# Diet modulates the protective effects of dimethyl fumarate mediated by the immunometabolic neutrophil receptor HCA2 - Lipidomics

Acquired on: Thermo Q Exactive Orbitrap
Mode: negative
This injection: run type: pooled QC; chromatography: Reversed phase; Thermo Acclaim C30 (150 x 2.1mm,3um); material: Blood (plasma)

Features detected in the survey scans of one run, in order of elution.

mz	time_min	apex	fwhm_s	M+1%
1072.4944	8.27	3.7e5	13	59
1140.4826	8.27	2.1e5	13	-
860.5784	8.27	2.1e5	14	-
844.5703	8.27	1.4e5	13	-
1786.0743	8.27	1.1e5	13	-
1080.5384	8.27	1.0e5	13	-
1054.5227	8.32	8.4e5	15	66
1743.0818	8.32	3.6e5	10	-
1700.1128	8.32	3.6e5	15	108
810.5663	8.32	2.9e5	35	-
1770.1025	8.32	1.9e5	10	-
1792.0926	8.38	6.6e5	27	132
1632.1195	8.38	5.8e5	19	147
1674.0980	8.38	5.0e5	12	96
1594.0998	8.38	3.6e5	15	77
1571.1042	8.38	2.0e5	19	-
789.5836	8.38	1.9e5	30	-
1544.0895	8.38	1.7e5	13	89
2432.6526	8.38	1.0e5	19	-
1689.0994	8.43	7.8e5	17	105
2258.6866	8.43	7.5e5	9	-
602.4824	8.43	7.1e5	12	34
2529.6519	8.43	6.5e5	12	176
1518.1183	8.43	6.3e5	17	-
688.4923	8.43	5.8e5	17	-
2494.6517	8.43	4.4e5	12	144
1503.1106	8.43	3.7e5	12	-
867.5478	8.43	3.6e5	26	-
1530.1301	8.43	3.2e5	12	-
932.5642	8.43	3.0e5	20	73
770.5114	8.43	2.8e5	20	75
2440.6730	8.43	2.7e5	12	-
1620.1183	8.43	2.6e5	12	-
2376.6663	8.43	2.5e5	12	-
791.5983	8.43	2.5e5	13	-
780.5184	8.43	2.4e5	17	-
737.5377	8.43	2.4e5	16	46
2411.6625	8.43	2.4e5	12	-
2597.6399	8.43	2.2e5	17	158
2437.6643	8.43	1.8e5	12	-
